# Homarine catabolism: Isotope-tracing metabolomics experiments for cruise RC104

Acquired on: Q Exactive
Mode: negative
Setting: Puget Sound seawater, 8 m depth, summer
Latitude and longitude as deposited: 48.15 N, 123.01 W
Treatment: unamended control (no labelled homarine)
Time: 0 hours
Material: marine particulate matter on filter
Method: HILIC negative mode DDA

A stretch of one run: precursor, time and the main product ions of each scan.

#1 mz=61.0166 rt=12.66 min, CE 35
[60.9918,100%]

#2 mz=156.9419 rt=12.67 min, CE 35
[156.9425,5%] [133.9839,13%] [130.0399,10%] [115.0289,4%] [93.0526,43%] [92.0493,9%] [90.9701,100%] [79.9799,4%] [74.9925,19%] [65.0132,3%]

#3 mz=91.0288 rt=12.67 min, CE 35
[91.0289,100%] [74.9895,62%] [59.9660,8%] [50.0024,22%]

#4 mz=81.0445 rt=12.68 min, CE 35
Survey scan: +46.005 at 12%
[81.0445,100%] [78.9578,27%] [72.8906,1%] [66.9431,1%] [65.0132,17%] [64.0180,6%] [62.9628,1%]

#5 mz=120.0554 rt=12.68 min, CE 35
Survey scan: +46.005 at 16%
[120.0555,100%] [109.9057,2%] [88.1066,1%] [79.0288,4%] [65.9971,2%] [65.0131,3%] [61.9871,4%] [61.9782,2%]

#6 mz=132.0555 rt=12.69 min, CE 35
[132.0556,60%] [115.0025,30%] [105.0446,19%] [91.0289,64%] [88.0391,100%] [81.0446,11%] [74.9926,17%] [71.0126,14%] [67.0289,36%] [65.0133,9%]

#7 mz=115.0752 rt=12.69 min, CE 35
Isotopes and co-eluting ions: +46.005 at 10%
[115.0753,100%] [74.9926,41%] [73.0396,14%] [71.0491,15%] [71.0126,14%] [59.0126,5%]

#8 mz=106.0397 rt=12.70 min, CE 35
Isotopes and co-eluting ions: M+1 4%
[106.0398,100%] [79.9476,1%] [78.0925,1%] [67.9877,1%] [65.0133,13%] [64.0180,9%] [59.9953,1%]

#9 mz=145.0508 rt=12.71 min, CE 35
[145.0506,44%] [118.0398,100%] [101.0595,10%] [100.9249,8%] [86.9037,7%] [83.0124,6%] [77.0132,9%] [64.0181,6%] [57.9833,6%]

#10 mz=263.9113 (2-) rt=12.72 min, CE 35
[259.9276,43%] [251.4230,26%] [250.9233,56%] [250.9106,34%] [238.4325,32%] [237.9321,87%] [225.4425,32%] [224.9422,100%] [218.5412,31%] [215.9374,48%]

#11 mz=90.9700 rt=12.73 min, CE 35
[90.9700,100%] [74.9894,9%] [59.9378,1%] [50.0023,3%]

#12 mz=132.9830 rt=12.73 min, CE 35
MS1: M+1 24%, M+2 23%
[132.9832,100%] [106.0399,1%] [93.0000,2%] [91.0288,1%] [74.9925,8%] [65.0132,1%]

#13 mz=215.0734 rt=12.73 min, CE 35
[215.0736,100%] [174.9403,5%] [149.1155,13%] [148.9609,20%] [147.0998,7%] [144.0079,4%] [144.0000,5%] [142.9964,4%] [66.9648,21%] [65.9570,10%]

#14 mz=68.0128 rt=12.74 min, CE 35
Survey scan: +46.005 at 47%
[68.0129,100%] [65.9973,3%] [63.5975,1%] [57.7646,1%] [50.0024,37%]

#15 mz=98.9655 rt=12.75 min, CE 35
[80.0296,80%] [60.9917,100%]

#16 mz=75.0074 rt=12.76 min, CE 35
[74.9925,100%]

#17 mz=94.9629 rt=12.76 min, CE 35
[76.9687,100%]

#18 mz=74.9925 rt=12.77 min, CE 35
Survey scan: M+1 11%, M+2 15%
[74.9925,100%]

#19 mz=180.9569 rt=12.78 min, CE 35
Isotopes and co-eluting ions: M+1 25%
[180.9570,4%] [158.9753,14%] [140.9645,47%] [122.9839,9%] [93.0333,4%] [87.0272,2%] [78.9578,3%] [76.9902,3%] [75.9933,3%] [74.9925,100%]

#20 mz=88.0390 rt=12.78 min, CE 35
[88.0392,100%] [79.0337,10%] [70.4654,10%] [57.6848,8%] [56.6247,9%] [54.4127,10%] [53.7332,9%]

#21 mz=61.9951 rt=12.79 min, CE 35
[61.9951,22%] [61.9871,100%]

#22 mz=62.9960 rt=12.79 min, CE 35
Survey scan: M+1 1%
[62.9961,100%]

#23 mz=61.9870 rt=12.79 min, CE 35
[61.9951,22%] [61.9871,100%]

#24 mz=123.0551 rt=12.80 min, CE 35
[123.0552,100%] [92.0068,8%] [82.0286,22%] [81.0445,53%] [78.9577,16%] [65.0133,9%] [58.0286,21%]

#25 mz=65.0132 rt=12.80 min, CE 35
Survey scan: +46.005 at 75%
[65.0133,100%] [64.9690,1%] [64.0054,3%] [63.9613,1%]

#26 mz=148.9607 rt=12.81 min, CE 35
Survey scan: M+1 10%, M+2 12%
[148.9608,100%] [90.9700,1%] [75.9933,2%] [74.9925,58%]

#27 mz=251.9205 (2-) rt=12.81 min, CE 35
[238.9316,83%] [238.9031,34%] [238.4327,40%] [225.9417,100%] [225.4428,77%] [217.8749,77%] [216.9361,38%] [216.4380,47%] [203.9470,45%] [61.9871,34%]

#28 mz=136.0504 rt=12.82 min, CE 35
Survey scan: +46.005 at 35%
[136.0507,100%] [118.0396,34%] [109.0393,20%] [96.0316,33%] [94.0397,17%] [84.0580,16%] [78.9577,18%] [77.0132,17%] [76.9900,22%]

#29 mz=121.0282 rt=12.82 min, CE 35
[121.0282,100%] [94.9918,35%] [93.0333,66%] [86.9852,14%] [79.0290,14%] [78.9577,21%] [65.9973,69%] [65.0116,13%]

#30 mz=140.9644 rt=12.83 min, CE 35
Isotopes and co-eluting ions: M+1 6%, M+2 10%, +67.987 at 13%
[74.9925,100%] [63.9612,5%]

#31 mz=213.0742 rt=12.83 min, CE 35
[213.0778,100%] [149.1154,13%] [147.0997,8%] [142.0040,5%] [141.0004,4%] [136.0426,3%] [93.0526,4%] [92.0492,3%] [64.9690,21%] [63.9612,10%]

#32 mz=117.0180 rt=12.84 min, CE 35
[117.0181,21%] [99.9245,6%] [99.0075,10%] [90.0085,4%] [73.0282,100%] [59.0126,3%]

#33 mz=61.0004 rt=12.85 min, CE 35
[60.9918,100%]

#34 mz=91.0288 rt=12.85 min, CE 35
[91.0288,55%] [75.9320,9%] [74.9895,100%] [72.9104,8%] [59.9660,8%] [50.0024,10%]

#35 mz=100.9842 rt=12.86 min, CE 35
[100.9840,11%] [86.9139,17%] [85.8902,13%] [74.9925,100%] [60.9919,27%] [58.0286,29%] [57.0334,18%] [56.9946,44%]

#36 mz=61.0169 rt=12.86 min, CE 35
[60.9919,100%]

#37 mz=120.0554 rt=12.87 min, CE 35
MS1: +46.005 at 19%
[120.0555,100%] [93.0084,2%] [79.0289,5%] [71.0234,1%] [65.9972,2%] [65.0133,5%] [61.9871,4%]

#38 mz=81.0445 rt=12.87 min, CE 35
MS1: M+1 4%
[81.0445,100%] [78.9578,20%] [65.0133,17%] [64.0180,3%] [62.9629,1%]

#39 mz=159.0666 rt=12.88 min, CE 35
[159.0663,15%] [135.9816,11%] [132.9832,13%] [132.0555,20%] [106.0398,24%] [93.0526,12%] [78.9176,100%] [76.9901,19%] [74.9925,83%] [65.0132,18%]

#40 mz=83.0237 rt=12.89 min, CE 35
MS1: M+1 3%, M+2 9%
[83.0238,100%] [59.0495,1%]

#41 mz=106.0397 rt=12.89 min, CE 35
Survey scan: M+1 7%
[106.0398,100%] [103.9190,1%] [87.9242,1%] [73.0962,1%] [73.0378,1%] [71.8799,1%] [65.0133,15%] [64.0180,12%] [60.9699,1%] [59.9952,1%]

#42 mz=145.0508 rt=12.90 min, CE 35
[145.0510,47%] [140.8697,8%] [118.0399,100%] [101.0596,17%] [101.0231,23%] [84.9590,8%] [79.0327,8%] [77.0133,18%] [64.0179,10%] [54.9759,8%]

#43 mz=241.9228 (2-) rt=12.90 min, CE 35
[241.9223,90%] [229.4332,33%] [228.9445,19%] [228.9334,100%] [221.8845,24%] [216.4439,28%] [215.9437,56%] [202.9542,21%] [75.9933,24%] [74.9925,76%]

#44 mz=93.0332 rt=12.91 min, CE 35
[93.0333,100%] [90.9700,3%] [74.9895,2%] [73.0102,5%] [65.9972,2%] [65.0384,2%] [65.0132,5%] [54.9237,1%]

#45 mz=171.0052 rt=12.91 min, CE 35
[171.0055,16%] [144.0556,5%] [130.0400,2%] [105.0445,3%] [96.9683,7%] [89.0132,3%] [78.9578,100%] [65.0132,4%]

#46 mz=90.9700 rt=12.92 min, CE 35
[90.9701,100%] [74.9895,7%] [50.0023,2%]

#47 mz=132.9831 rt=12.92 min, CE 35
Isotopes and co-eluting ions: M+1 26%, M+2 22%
[132.9832,100%] [106.0396,1%] [93.0000,3%] [91.0289,1%] [74.9925,8%] [65.0133,1%]

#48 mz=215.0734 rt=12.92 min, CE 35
[215.0735,100%] [174.9403,5%] [149.1155,12%] [148.9609,22%] [147.0999,9%] [143.9997,5%] [142.9964,5%] [93.0527,4%] [66.9648,21%] [65.9570,12%]

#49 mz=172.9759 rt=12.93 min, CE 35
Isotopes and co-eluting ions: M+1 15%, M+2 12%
[172.9760,85%] [154.9578,4%] [154.9464,25%] [146.0350,3%] [133.9839,2%] [132.9832,100%] [132.0558,4%] [90.9701,14%] [74.9925,51%]

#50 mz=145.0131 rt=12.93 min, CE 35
[118.0399,100%] [101.0593,8%] [101.0230,26%] [83.0489,7%] [77.0131,7%] [68.9544,6%] [67.9985,6%] [65.0132,12%] [62.9421,6%] [51.0374,5%]

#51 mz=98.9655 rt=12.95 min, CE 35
[82.9528,100%] [57.0333,50%]

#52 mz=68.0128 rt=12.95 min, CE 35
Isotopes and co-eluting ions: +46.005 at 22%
[68.0129,100%] [65.9973,3%] [65.5246,1%] [58.7222,1%] [50.0024,33%]

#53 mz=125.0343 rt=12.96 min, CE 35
[112.3087,94%] [107.6781,89%] [99.9219,84%] [88.6955,84%] [84.8329,80%] [78.9699,80%] [69.3135,90%] [69.1918,93%] [67.0290,100%] [66.3414,81%]

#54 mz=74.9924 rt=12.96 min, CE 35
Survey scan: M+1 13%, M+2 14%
[74.9925,100%]

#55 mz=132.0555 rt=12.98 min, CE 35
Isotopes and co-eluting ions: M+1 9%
[132.0556,96%] [115.0025,16%] [105.0446,29%] [91.0288,100%] [88.0391,54%] [81.0444,22%] [74.9925,49%] [71.0125,12%] [67.0289,60%] [65.0132,13%]

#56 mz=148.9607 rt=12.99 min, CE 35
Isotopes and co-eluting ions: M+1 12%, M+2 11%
[148.9608,100%] [75.9933,1%] [74.9925,56%]

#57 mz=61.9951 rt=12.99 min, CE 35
[61.9951,24%] [61.9871,100%]

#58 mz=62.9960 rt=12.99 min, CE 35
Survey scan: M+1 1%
[62.9961,100%] [60.9918,1%]

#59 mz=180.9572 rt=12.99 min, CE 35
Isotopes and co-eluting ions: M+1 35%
[180.9574,5%] [158.9753,15%] [140.9646,47%] [137.0235,4%] [93.0334,20%] [74.9926,100%]

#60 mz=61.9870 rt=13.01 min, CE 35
[61.9951,24%] [61.9871,100%]

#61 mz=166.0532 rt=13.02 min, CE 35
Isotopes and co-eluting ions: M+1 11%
[166.0534,100%] [124.0505,2%] [122.0317,2%] [90.0083,2%] [82.0398,1%] [80.9638,4%] [79.9561,46%] [74.9925,1%]

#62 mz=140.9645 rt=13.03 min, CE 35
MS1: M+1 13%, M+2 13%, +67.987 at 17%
[74.9925,100%] [63.9611,4%]

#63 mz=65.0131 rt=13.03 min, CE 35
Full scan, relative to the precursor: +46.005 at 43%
[65.0405,1%] [65.0133,100%] [64.9691,1%] [64.0054,2%]

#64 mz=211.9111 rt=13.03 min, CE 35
[156.0115,20%] [148.1121,60%] [146.0965,40%] [141.0005,41%] [136.0427,22%] [134.0271,4%] [93.0334,3%] [92.0493,29%] [64.9690,100%] [63.9612,47%]

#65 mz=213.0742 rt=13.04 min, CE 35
[213.0779,100%] [149.1155,12%] [147.0998,7%] [142.0041,4%] [141.0005,3%] [136.0428,3%] [93.0527,3%] [92.0493,3%] [64.9690,21%] [63.9612,10%]

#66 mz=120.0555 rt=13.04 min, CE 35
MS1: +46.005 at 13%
[120.0555,100%] [118.0921,2%] [107.0479,2%] [93.0082,3%] [86.9629,2%] [79.0288,5%] [65.0132,5%] [61.9871,5%]

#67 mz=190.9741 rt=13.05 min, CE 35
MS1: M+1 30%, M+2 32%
[190.9741,100%] [164.9385,7%] [150.9583,3%] [132.9830,2%] [90.9701,3%] [74.9925,1%]

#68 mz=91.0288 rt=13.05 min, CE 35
[91.0288,100%] [79.0727,6%] [79.0111,6%] [77.0947,6%] [74.9895,67%] [59.9660,8%] [50.0023,25%]

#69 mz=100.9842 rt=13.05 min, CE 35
[74.9925,100%] [60.9918,36%] [58.9270,12%] [58.0286,36%] [56.9946,54%]

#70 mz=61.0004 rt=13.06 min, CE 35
[60.9918,100%]

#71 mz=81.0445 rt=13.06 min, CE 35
[81.0445,100%] [78.9578,12%] [65.0133,23%] [64.0179,5%]

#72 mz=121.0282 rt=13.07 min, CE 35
[121.0282,100%] [94.9917,31%] [94.0284,20%] [93.0332,51%] [71.9725,13%] [65.9972,29%] [60.9308,12%] [60.9180,12%] [53.9057,11%]

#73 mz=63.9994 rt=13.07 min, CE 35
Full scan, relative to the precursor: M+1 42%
[63.9994,100%] [55.0417,2%]

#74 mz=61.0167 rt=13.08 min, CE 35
[60.9918,100%]

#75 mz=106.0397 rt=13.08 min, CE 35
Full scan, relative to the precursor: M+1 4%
[106.0398,100%] [103.9190,1%] [79.0289,1%] [65.0132,15%] [64.0180,10%] [59.9953,1%]

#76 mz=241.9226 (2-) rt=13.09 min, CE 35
[250.9401,17%] [241.9228,100%] [229.4328,44%] [228.9332,58%] [218.4870,21%] [218.4750,23%] [215.9430,27%] [203.4542,24%] [202.9542,18%] [74.9925,56%]

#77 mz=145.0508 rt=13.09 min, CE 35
[145.0506,49%] [118.0399,100%] [101.0594,9%] [77.0131,14%] [69.0561,13%] [66.0179,8%]

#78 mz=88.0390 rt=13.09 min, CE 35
[88.0390,100%] [79.0495,13%] [73.7990,12%] [72.3602,14%] [69.3335,12%] [69.3315,12%] [69.2781,14%] [69.1978,13%] [63.4365,13%] [50.1258,13%]

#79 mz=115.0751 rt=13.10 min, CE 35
[115.0752,100%] [89.0490,5%] [74.9925,45%] [73.0395,16%] [71.0490,14%] [71.0126,13%]

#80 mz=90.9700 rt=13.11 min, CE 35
[90.9701,100%] [74.9896,8%] [67.0729,1%] [66.9994,1%] [59.9660,1%] [50.0024,1%]

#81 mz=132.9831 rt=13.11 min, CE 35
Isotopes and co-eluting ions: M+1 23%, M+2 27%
[132.9832,100%] [115.0027,1%] [106.0398,1%] [93.0002,3%] [91.0289,2%] [74.9925,9%] [65.0132,1%]

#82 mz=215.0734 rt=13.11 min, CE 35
[215.0735,100%] [174.9402,6%] [149.1155,14%] [148.9609,23%] [147.0998,8%] [144.0080,5%] [143.9998,5%] [93.0527,5%] [66.9648,23%] [65.9570,10%]

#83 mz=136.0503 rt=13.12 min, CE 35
[136.0506,100%] [134.0718,32%] [118.0397,30%] [109.0393,29%] [96.0315,39%] [94.0398,38%] [76.9899,25%] [75.9705,26%] [65.9973,29%] [63.9612,44%]

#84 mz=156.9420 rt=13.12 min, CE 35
[156.9423,5%] [133.9840,12%] [130.0400,13%] [115.0291,4%] [93.0527,39%] [92.0493,6%] [90.9701,100%] [79.9799,4%] [74.9926,19%] [65.0132,4%]

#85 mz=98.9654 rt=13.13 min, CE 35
[92.0925,78%] [80.9103,92%] [65.9176,85%] [65.0333,78%] [63.0359,100%]

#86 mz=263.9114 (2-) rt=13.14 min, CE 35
[259.9273,31%] [259.4283,23%] [250.9230,61%] [250.9084,34%] [250.4111,29%] [238.4331,31%] [237.9323,100%] [225.4433,36%] [224.9422,74%] [215.9370,43%]

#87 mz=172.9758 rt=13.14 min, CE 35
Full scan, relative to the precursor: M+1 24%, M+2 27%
[172.9759,80%] [154.9588,3%] [154.9463,20%] [133.9840,3%] [132.9831,100%] [132.0555,7%] [91.0288,3%] [90.9700,15%] [74.9925,47%] [65.0132,4%]

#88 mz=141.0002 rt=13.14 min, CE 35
[141.0003,4%] [75.9934,4%] [74.9925,100%] [63.9612,5%]

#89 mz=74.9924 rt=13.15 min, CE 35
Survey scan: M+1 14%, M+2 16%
[74.9925,100%]

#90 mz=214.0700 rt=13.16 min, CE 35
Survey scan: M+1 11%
[214.0700,100%] [158.0073,4%] [148.1121,14%] [146.0965,9%] [142.9963,9%] [138.0385,5%] [92.0493,8%] [66.9648,23%] [65.9570,11%] [64.9690,3%]

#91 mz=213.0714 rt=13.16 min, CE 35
[157.0151,14%] [149.1154,58%] [147.0997,37%] [142.0040,24%] [141.0005,17%] [136.0427,14%] [93.0526,15%] [92.0493,16%] [64.9690,100%] [63.9612,47%]

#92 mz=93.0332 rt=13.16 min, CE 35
[93.0333,100%] [90.9701,4%] [74.9895,3%] [73.0103,6%] [65.9972,2%] [65.0385,2%] [65.0133,7%]

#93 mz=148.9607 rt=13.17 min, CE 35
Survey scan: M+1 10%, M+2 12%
[148.9608,100%] [106.0398,1%] [90.9699,1%] [75.9932,1%] [74.9925,61%]

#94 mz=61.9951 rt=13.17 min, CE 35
[61.9951,25%] [61.9871,100%]

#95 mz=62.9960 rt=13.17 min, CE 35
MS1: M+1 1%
[62.9961,100%]

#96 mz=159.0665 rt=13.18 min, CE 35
[159.0666,62%] [132.9834,18%] [132.0556,45%] [118.0397,23%] [106.0397,71%] [93.0525,16%] [78.9176,100%] [76.9902,29%] [74.9925,81%] [65.0132,40%]

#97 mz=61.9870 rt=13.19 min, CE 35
[61.9951,24%] [61.9871,100%]

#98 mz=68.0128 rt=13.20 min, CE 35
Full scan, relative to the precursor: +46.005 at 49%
[68.0129,100%] [66.3029,1%] [65.9972,2%] [60.9789,1%] [58.5456,1%] [54.2422,1%] [50.0024,33%]

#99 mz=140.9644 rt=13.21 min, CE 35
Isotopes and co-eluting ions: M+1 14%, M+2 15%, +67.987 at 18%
[140.9645,2%] [74.9925,100%] [63.9612,5%]

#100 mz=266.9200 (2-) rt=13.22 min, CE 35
[318.8992,22%] [310.9311,59%] [292.9200,100%] [284.9126,21%] [275.9260,34%] [253.9310,24%] [240.9458,39%] [221.5137,23%] [200.9535,20%] [74.9925,30%]

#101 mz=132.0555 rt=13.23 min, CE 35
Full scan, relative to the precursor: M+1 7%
[132.0556,100%] [115.0025,11%] [105.0446,35%] [93.0000,7%] [91.0289,96%] [81.0445,22%] [74.9926,26%] [67.0289,64%] [65.0132,13%] [64.0180,8%]

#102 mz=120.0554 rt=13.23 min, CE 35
[120.0555,100%] [94.9918,3%] [79.0288,3%] [65.0133,4%] [61.9871,4%] [57.0295,2%] [56.9620,3%] [53.0588,2%]

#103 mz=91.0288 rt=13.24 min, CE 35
[91.0289,100%] [74.9895,45%] [64.0180,4%] [59.9661,6%] [59.0126,4%] [50.0024,24%]

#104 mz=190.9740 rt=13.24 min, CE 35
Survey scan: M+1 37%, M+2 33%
[190.9741,100%] [164.9385,8%] [150.9582,2%] [134.9808,1%] [132.9833,2%] [90.9701,3%] [74.9926,1%]

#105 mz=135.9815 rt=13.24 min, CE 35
[135.9816,100%] [133.9838,10%] [118.0400,9%] [109.0395,8%] [106.0397,11%] [96.0315,12%] [95.0237,8%] [67.0289,12%] [65.0133,8%] [63.9613,11%]

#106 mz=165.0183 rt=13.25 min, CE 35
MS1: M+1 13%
[165.0186,9%] [149.0085,3%] [121.0283,100%] [90.9701,10%] [82.0398,2%] [77.0384,4%]

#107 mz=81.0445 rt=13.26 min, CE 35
[81.0445,100%] [78.9577,6%] [65.0133,20%] [64.0180,6%] [50.0619,1%]

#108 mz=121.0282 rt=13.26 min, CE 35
[121.0283,100%] [94.9918,35%] [94.0230,8%] [93.0334,46%] [88.0090,10%] [65.9973,20%] [65.0133,10%] [61.0909,10%] [51.9967,9%]

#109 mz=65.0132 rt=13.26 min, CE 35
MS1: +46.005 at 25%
[65.0133,100%] [64.9690,2%] [64.0054,3%]

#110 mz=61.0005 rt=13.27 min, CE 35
[60.9918,100%]

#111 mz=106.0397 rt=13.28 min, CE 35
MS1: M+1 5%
[106.0398,100%] [103.9188,1%] [79.0289,1%] [65.0132,17%] [64.0180,11%] [59.9952,1%]

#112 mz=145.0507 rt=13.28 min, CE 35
[145.0512,45%] [118.0399,100%] [108.9684,4%] [90.0284,5%] [77.0133,6%] [64.0180,8%]

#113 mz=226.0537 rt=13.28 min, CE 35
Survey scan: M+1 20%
[226.0537,52%] [220.9681,5%] [218.8348,2%] [156.0115,100%] [141.0004,21%] [92.0492,8%] [74.9925,3%] [63.9612,2%] [61.9870,2%] [57.0333,87%]

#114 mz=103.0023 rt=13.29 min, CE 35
[81.9206,9%] [79.0826,8%] [76.9901,15%] [74.9926,45%] [67.9664,8%] [59.0126,100%]

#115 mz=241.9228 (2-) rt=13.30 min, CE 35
[250.9399,16%] [241.9227,83%] [229.4334,29%] [228.9442,17%] [228.9329,100%] [228.9048,20%] [222.0963,27%] [215.9435,27%] [202.9534,18%] [74.9925,74%]

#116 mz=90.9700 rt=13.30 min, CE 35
[90.9701,100%] [76.0342,1%] [74.9895,8%] [50.0024,2%]

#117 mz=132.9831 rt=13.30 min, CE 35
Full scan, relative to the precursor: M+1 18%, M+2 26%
[132.9832,100%] [115.0025,12%] [106.0398,1%] [93.0000,4%] [91.0288,1%] [89.0232,1%] [74.9926,8%] [72.9918,1%] [71.0126,8%] [65.0133,1%]

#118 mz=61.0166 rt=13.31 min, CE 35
[60.9918,100%]
